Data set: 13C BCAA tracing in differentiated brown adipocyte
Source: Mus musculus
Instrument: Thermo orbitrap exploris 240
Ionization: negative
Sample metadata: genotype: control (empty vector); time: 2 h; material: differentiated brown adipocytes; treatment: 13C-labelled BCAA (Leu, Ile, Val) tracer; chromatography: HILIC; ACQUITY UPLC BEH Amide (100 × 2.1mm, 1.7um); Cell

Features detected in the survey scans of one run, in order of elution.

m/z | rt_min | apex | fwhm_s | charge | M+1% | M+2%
195.9058 | 9.29 | 6.3e5 | 7 | - | - | -
173.9575 | 9.38 | 5.8e5 | 22 | - | - | -
447.0346 | 9.38 | 8.6e4 | 63 | - | - | -
133.0143 | 9.39 | 6.0e5 | 46 | - | - | -
112.9856 | 9.40 | 9.0e5 | 73 | - | - | -
365.0312 | 9.42 | 1.7e5 | 65 | - | - | -
101.0244 | 9.43 | 2.1e5 | 39 | - | - | -
80.9168 | 9.45 | 8.7e4 | 63 | - | - | -
232.9247 | 9.47 | 9.7e5 | 25 | - | - | -
166.9837 | 9.47 | 3.9e5 | 10 | - | - | -
154.9474 | 9.51 | 7.8e5 | 17 | - | - | -
195.9058 | 9.51 | 6.4e5 | 8 | - | - | -
283.0287 | 9.51 | 3.6e5 | 67 | - | - | -
234.9759 | 9.55 | 1.1e5 | 80 | - | - | -
195.9058 | 9.57 | 6.7e5 | 7 | - | - | -
116.9286 | 9.57 | 5.6e5 | 13 | - | - | -
234.9215 | 9.57 | 1.2e5 | 71 | - | - | -
364.8888 | 9.58 | 8.5e4 | 56 | - | - | -
112.9856 | 9.60 | 9.6e5 | 24 | - | - | -
287.9117 | 9.60 | 6.9e4 | 58 | - | - | -
196.9943 | 9.61 | 5.1e5 | 32 | - | - | -
154.9474 | 9.62 | 7.5e5 | 7 | - | - | -
119.0350 | 9.62 | 4.3e5 | 20 | - | - | -
73.0295 | 9.64 | 2.6e5 | 9 | - | - | -
166.9837 | 9.65 | 3.8e5 | 17 | - | - | -
299.0065 | 9.65 | 1.7e5 | 66 | - | - | -
75.0087 | 9.66 | 2.1e5 | 152 | - | - | -
350.8600 | 9.66 | 2.0e5 | 72 | - | - | -
312.8991 | 9.68 | 7.6e4 | 60 | - | - | -
195.9058 | 9.71 | 6.1e5 | 11 | - | - | -
223.0200 | 9.72 | 2.1e5 | 92 | - | - | -
174.9547 | 9.73 | 4.4e5 | 49 | - | - | -
236.9531 | 9.73 | 3.8e5 | 96 | - | - | -
179.0381 | 9.73 | 2.3e5 | 32 | - | - | -
174.9924 | 9.73 | 9.5e4 | 126 | - | - | -
244.9611 | 9.73 | 8.7e4 | 68 | - | - | -
233.9243 | 9.76 | 1.7e5 | 75 | - | - | -
237.9502 | 9.76 | 1.6e5 | 83 | - | - | -
103.0401 | 9.76 | 8.0e4 | 119 | - | - | -
173.9575 | 9.77 | 6.6e5 | 17 | - | - | -
114.9363 | 9.77 | 1.0e5 | 66 | - | - | -
381.0093 | 9.77 | 8.5e4 | 64 | - | - | -
73.0295 | 9.79 | 2.6e5 | 5 | - | - | -
227.0050 | 9.79 | 2.5e5 | 86 | 1 | 5 | -
315.9280 | 9.79 | 1.7e5 | 68 | - | - | -
683.2679 | 9.79 | 1.7e5 | 10 | 1 | 27 | -
293.1760 | 9.79 | 1.6e5 | 91 | - | - | -
295.9205 | 9.79 | 1.0e5 | 78 | - | - | -
90.0277 | 9.80 | 1.1e5 | 174 | - | - | -
154.9474 | 9.82 | 8.0e5 | 11 | - | - | -
174.9621 | 9.82 | 1.1e5 | 83 | - | - | -
325.9675 | 9.82 | 7.9e4 | 74 | - | - | -
201.0255 | 9.83 | 9.6e5 | 3 | - | - | -
121.0295 | 9.83 | 1.6e5 | 215 | - | - | -
123.9021 | 9.83 | 1.0e5 | 67 | - | - | -
233.9787 | 9.86 | 1.3e5 | 77 | - | - | -
195.9058 | 9.87 | 5.9e5 | 18 | - | - | -
391.9079 | 9.87 | 2.8e5 | 67 | - | - | -
292.9460 | 9.87 | 1.9e5 | 74 | - | - | -
126.9051 | 9.87 | 1.8e5 | 109 | - | - | -
155.9470 | 9.87 | 8.6e4 | 83 | - | - | -
173.9575 | 9.88 | 6.8e5 | 15 | - | - | -
292.8916 | 9.91 | 2.1e5 | 61 | - | - | -
311.9018 | 9.91 | 1.2e5 | 62 | - | - | -
310.9022 | 9.92 | 5.3e5 | 64 | - | - | -
286.9121 | 9.92 | 4.4e5 | 63 | - | - | -
119.0350 | 9.92 | 4.2e5 | 5 | - | - | -
288.9091 | 9.92 | 2.0e5 | 61 | - | - | -
332.8597 | 9.92 | 9.5e4 | 16 | - | - | -
336.9644 | 9.92 | 8.4e4 | 60 | - | - | -
184.0285 | 9.92 | 7.9e4 | 91 | - | - | -
304.9280 | 9.92 | 7.6e4 | 63 | - | - | -
184.9379 | 9.94 | 1.2e5 | 55 | - | - | -
162.9559 | 9.94 | 9.9e4 | 3 | - | - | -
330.8616 | 9.94 | 7.3e4 | 58 | 1 | 20 | -
235.1816 | 9.95 | 2.7e5 | 12 | 1 | 16 | -
254.8820 | 9.95 | 2.3e5 | 57 | - | - | -
80.9168 | 9.95 | 1.0e5 | 40 | - | - | -
370.8683 | 9.95 | 9.8e4 | 59 | - | - | -
246.9813 | 9.95 | 7.9e4 | 82 | - | - | -
252.8842 | 9.97 | 2.3e5 | 58 | - | - | -
210.9316 | 9.98 | 7.8e5 | 44 | - | - | -
191.0198 | 9.98 | 4.0e5 | 12 | - | - | -
209.9342 | 9.98 | 2.2e5 | 14 | 1 | 16 | -
250.9816 | 9.98 | 1.3e5 | 74 | - | - | -
135.9451 | 9.99 | 5.3e5 | 6 | - | - | -
88.9880 | 9.99 | 1.1e5 | 19 | - | - | -
472.9517 | 9.99 | 6.9e4 | 14 | - | - | -
119.0350 | 10.01 | 3.7e5 | 20 | - | - | -
394.9740 | 10.01 | 2.5e5 | 16 | 1 | 8 | -
414.8755 | 10.01 | 2.3e5 | 17 | 1 | 30 | -
162.9559 | 10.01 | 2.1e5 | 16 | - | - | -
252.9243 | 10.01 | 1.3e5 | 15 | - | - | -
348.9343 | 10.01 | 1.1e5 | 17 | 1 | 23 | 18
164.9514 | 10.01 | 8.2e4 | 17 | - | - | -
179.0381 | 10.02 | 2.8e5 | 15 | - | - | -
254.9612 | 10.02 | 2.4e5 | 64 | - | - | -
137.9406 | 10.02 | 2.1e5 | 12 | - | - | -
474.8425 | 10.03 | 2.2e5 | 16 | 1 | 36 | 22
184.9379 | 10.05 | 1.6e5 | 63 | - | - | -
396.8647 | 10.05 | 1.5e5 | 19 | 1 | 25 | 17
396.9696 | 10.05 | 1.1e5 | 17 | - | - | -
96.9601 | 10.08 | 8.4e4 | 26 | - | - | -
340.9243 | 10.09 | 1.8e5 | 38 | - | - | -
338.8948 | 10.12 | 1.5e5 | 26 | - | - | -
181.0094 | 10.12 | 1.1e5 | 19 | - | - | -
335.9023 | 10.15 | 2.8e5 | 28 | - | - | -
360.9343 | 10.15 | 1.1e5 | 28 | - | - | -
418.9012 | 10.16 | 2.2e5 | 26 | 1 | 25 | -
417.9048 | 10.16 | 8.5e4 | 33 | - | - | -
336.8987 | 10.19 | 1.1e6 | 28 | 1 | 24 | -
277.9314 | 10.27 | 1.1e5 | 34 | 1 | 18 | -
94.9807 | 10.29 | 1.0e6 | 6 | - | - | -
275.9354 | 10.29 | 1.7e5 | 36 | - | - | -
276.9317 | 10.30 | 6.2e5 | 36 | - | - | -
440.8720 | 10.31 | 1.3e5 | 28 | - | - | -
379.9086 | 10.36 | 1.3e5 | 27 | - | - | -
380.9049 | 10.37 | 2.4e5 | 25 | - | - | -
404.9414 | 10.38 | 8.3e4 | 27 | - | - | -
146.9660 | 10.40 | 4.9e5 | 10 | - | - | -
343.8981 | 10.40 | 1.1e5 | 21 | 1 | 18 | -
278.9285 | 10.41 | 7.2e4 | 35 | - | - | -
339.9268 | 10.47 | 9.0e5 | 12 | - | - | -
303.9971 | 10.47 | 3.5e5 | 11 | 1 | 12 | 8
356.9410 | 10.47 | 2.7e5 | 12 | - | - | -
383.9338 | 10.47 | 1.4e5 | 9 | 1 | 22 | 18
198.9544 | 10.47 | 1.4e5 | 39 | - | - | -
279.9606 | 10.47 | 1.2e5 | 14 | 1 | 14 | 8
341.9236 | 10.47 | 9.8e4 | 14 | - | - | -
332.9161 | 10.47 | 7.1e4 | 14 | - | - | -
338.9304 | 10.48 | 2.2e5 | 12 | - | - | -
303.0007 | 10.48 | 9.0e4 | 11 | - | - | -
382.9376 | 10.48 | 8.4e4 | 9 | - | - | -
407.9703 | 10.48 | 7.2e4 | 9 | - | - | -
91.0401 | 10.49 | 5.1e5 | 4 | 1 | 4 | -
241.0014 | 10.49 | 1.3e5 | 31 | - | - | -
258.9211 | 10.51 | 3.5e5 | 39 | - | - | -
96.9697 | 10.51 | 2.7e5 | 5 | - | - | -
330.9191 | 10.51 | 1.6e5 | 45 | - | - | -
299.9718 | 10.51 | 1.1e5 | 40 | - | - | -
257.9248 | 10.51 | 9.3e4 | 38 | - | - | -
222.9907 | 10.51 | 8.2e4 | 29 | - | - | -
300.9681 | 10.52 | 4.1e5 | 41 | - | - | -
179.0381 | 10.54 | 3.6e5 | 37 | - | - | -
159.0094 | 10.54 | 1.3e5 | 5 | - | - | -
71.0139 | 10.54 | 7.0e4 | 31 | - | - | -
301.9676 | 10.54 | 6.8e4 | 37 | - | - | -
76.9700 | 10.58 | 9.9e5 | 8 | - | - | -
154.9474 | 10.58 | 4.8e5 | 8 | - | - | -
96.9774 | 10.59 | 4.8e5 | 3 | - | - | -
156.9985 | 10.60 | 1.1e5 | 14 | - | - | -
89.0244 | 10.65 | 7.7e5 | 16 | - | - | -
182.9886 | 10.65 | 2.5e5 | 17 | - | - | -
87.0087 | 10.67 | 1.7e5 | 63 | - | - | -
179.9889 | 10.70 | 5.9e5 | 41 | - | - | -
121.0295 | 10.71 | 3.4e5 | 16 | 1 | 8 | -
76.9700 | 10.73 | 1.0e6 | 9 | - | - | -
173.0042 | 10.73 | 8.5e4 | 47 | - | - | -
194.9398 | 10.73 | 7.4e4 | 11 | - | - | -
96.9698 | 10.74 | 5.1e5 | 41 | - | - | -
182.9886 | 10.75 | 2.9e5 | 9 | - | - | -
89.0244 | 10.77 | 7.0e5 | 11 | - | - | -
98.9668 | 10.77 | 1.8e5 | 42 | - | - | -
96.9774 | 10.81 | 5.3e5 | 19 | - | - | -
159.0095 | 10.91 | 2.0e5 | 22 | - | - | -
179.0381 | 10.92 | 3.5e5 | 4 | - | - | -
95.9802 | 10.93 | 8.0e5 | 39 | - | - | -
89.0244 | 11.00 | 6.8e5 | 16 | - | - | -
151.0612 | 11.03 | 2.3e5 | 28 | - | - | -
96.9774 | 11.07 | 5.4e5 | 20 | - | - | -
156.9985 | 11.14 | 1.5e5 | 29 | - | - | -
159.0095 | 11.16 | 2.3e5 | 16 | - | - | -
95.9802 | 11.18 | 7.5e5 | 7 | - | - | -
179.9889 | 11.18 | 5.8e5 | 5 | 1 | 9 | -
89.0244 | 11.19 | 6.9e5 | 4 | - | - | -
154.9474 | 11.21 | 7.1e5 | 40 | - | - | -
156.0014 | 11.21 | 2.1e5 | 46 | - | - | -
146.9660 | 11.25 | 7.9e5 | 27 | - | - | -
73.0295 | 11.25 | 4.6e5 | 25 | - | - | -
134.9732 | 11.25 | 2.6e5 | 33 | - | - | -
154.9474 | 11.30 | 7.1e5 | 27 | - | - | -
134.9732 | 11.34 | 2.7e5 | 15 | - | - | -
156.9985 | 11.34 | 1.5e5 | 16 | - | - | -
117.9287 | 11.36 | 1.9e5 | 54 | - | - | -
146.9660 | 11.38 | 8.6e5 | 5 | - | - | -
176.9837 | 11.41 | 2.0e5 | 45 | - | - | -
156.9985 | 11.49 | 1.4e5 | 14 | - | - | -
96.9774 | 11.51 | 4.4e5 | 12 | - | - | -
182.9886 | 11.56 | 3.3e5 | 39 | - | - | -
111.0200 | 11.58 | 1.8e5 | 34 | - | - | -
117.9287 | 11.59 | 2.2e5 | 21 | - | - | -
89.0244 | 11.64 | 8.0e5 | 34 | - | - | -
176.9836 | 11.64 | 2.0e5 | 23 | - | - | -
156.9985 | 11.70 | 1.4e5 | 3 | - | - | -
182.9886 | 11.71 | 3.3e5 | 17 | - | - | -
96.9774 | 11.73 | 3.9e5 | 16 | - | - | -
73.0295 | 11.77 | 9.9e5 | 23 | - | - | -
134.9732 | 11.80 | 3.0e5 | 12 | - | - | -
117.9287 | 11.84 | 2.1e5 | 8 | - | - | -
135.0452 | 11.86 | 1.5e5 | 35 | - | - | -
